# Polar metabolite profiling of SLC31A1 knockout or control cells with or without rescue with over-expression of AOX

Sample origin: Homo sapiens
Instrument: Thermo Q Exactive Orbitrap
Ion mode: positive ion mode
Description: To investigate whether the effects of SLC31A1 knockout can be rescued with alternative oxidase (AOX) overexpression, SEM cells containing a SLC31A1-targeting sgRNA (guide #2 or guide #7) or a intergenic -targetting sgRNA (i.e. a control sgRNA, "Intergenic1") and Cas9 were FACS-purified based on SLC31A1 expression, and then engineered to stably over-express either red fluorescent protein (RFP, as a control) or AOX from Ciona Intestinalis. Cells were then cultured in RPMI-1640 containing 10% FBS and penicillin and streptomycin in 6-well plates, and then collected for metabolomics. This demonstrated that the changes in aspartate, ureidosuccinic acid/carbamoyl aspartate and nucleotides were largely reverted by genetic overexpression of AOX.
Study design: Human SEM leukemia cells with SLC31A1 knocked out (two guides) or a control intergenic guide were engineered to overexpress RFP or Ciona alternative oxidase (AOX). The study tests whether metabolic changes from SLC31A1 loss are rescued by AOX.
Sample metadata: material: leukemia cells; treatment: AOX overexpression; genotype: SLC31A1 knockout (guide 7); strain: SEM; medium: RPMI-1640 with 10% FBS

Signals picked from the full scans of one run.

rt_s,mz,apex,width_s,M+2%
101,184.073,8.5e5,22,-
101,839.625,5.8e5,28,-
101,798.627,5.0e5,31,-
101,675.536,4.8e5,16,-
104,703.569,8.9e6,19,11
104,178.123,7.3e5,82,-
104,862.619,6.9e5,22,-
104,309.226,4.7e5,16,-
104,78.174,4.5e5,18,-
105,524.371,1.2e6,13,6
108,251.185,7.6e5,31,-
110,496.339,4.7e5,13,-
113,335.105,2.2e6,31,-
113,84.508,8.9e5,21,-
113,476.305,4.6e5,16,-
114,432.278,5.9e5,28,-
117,176.071,8.3e5,33,-
117,388.253,4.7e5,28,-
126,226.180,1.9e6,30,-
128,459.067,1.5e6,20,8
128,264.078,6.2e5,33,-
129,348.063,2.8e6,43,4
129,160.043,1.5e6,34,-
131,244.190,1.1e6,30,-
132,249.134,5.7e6,23,-
134,184.060,5.9e5,20,-
135,322.102,6.0e5,24,-
137,192.159,1.6e6,24,-
137,239.149,1.1e6,23,-
137,774.628,5.7e5,78,-
138,404.074,7.5e5,19,-
138,813.677,4.6e5,58,-
141,239.066,6.4e6,22,1
144,238.082,2.4e6,21,-
144,325.102,1.8e6,21,-
150,195.123,3.3e6,34,-
150,138.091,8.1e5,25,-
150,431.035,5.0e5,27,-
153,167.081,2.6e7,43,1
153,366.074,4.0e6,24,-
153,121.076,1.2e6,67,-
153,347.079,6.7e5,22,-
153,323.086,4.7e5,25,-
155,151.096,1.7e6,30,-
156,168.123,5.1e5,22,-
158,169.097,2.2e6,43,-
158,124.063,1.7e6,42,-
162,167.094,9.1e5,6,-
164,166.090,8.0e5,12,-
164,128.051,5.3e5,16,-
165,102.055,4.1e6,24,-
165,183.076,2.0e6,9,-
165,162.103,8.8e5,21,-
165,201.087,8.6e5,9,-
165,417.020,8.2e5,24,10
167,166.090,8.3e5,15,-
168,190.097,8.2e6,38,-
168,155.081,2.4e6,22,-
168,167.095,1.2e6,38,-
168,250.118,4.5e5,65,-
170,256.093,2.6e6,24,-
170,214.253,8.4e5,34,-
170,200.055,8.1e5,21,-
170,144.982,8.0e5,40,-
170,171.113,7.1e5,134,-
171,166.106,5.1e5,10,-
173,123.055,1.1e6,27,-
174,168.065,6.6e5,52,-
174,279.097,5.6e5,62,-
174,268.129,5.2e5,46,-
176,313.102,7.3e5,28,-
176,141.066,5.3e5,27,-
176,340.112,4.8e5,33,-
177,296.123,4.4e5,58,-
179,166.105,8.1e5,43,-
179,626.009,4.4e5,18,-
182,166.090,9.2e5,30,-
183,297.107,5.7e5,47,-
185,166.097,1.2e8,41,-
185,149.071,1.4e7,43,-
185,594.040,4.2e6,16,12
186,136.087,4.8e5,21,-
187,466.906,1.1e6,23,20
187,878.871,8.2e5,15,36
189,873.915,1.5e6,18,-
189,139.087,1.1e6,18,-
189,393.285,1.0e6,18,-
189,149.060,1.0e6,19,-
189,125.071,9.6e5,55,-
189,376.258,5.0e5,19,-
190,127.039,2.4e6,18,-
190,137.071,1.5e6,22,-
192,101.071,1.9e7,19,-
192,289.091,2.6e6,18,6
192,290.087,1.1e6,19,-
192,166.091,8.9e5,28,-
192,186.076,6.8e5,65,-
192,373.122,6.0e5,21,-
192,185.083,5.1e5,23,-
193,201.087,7.4e5,19,-
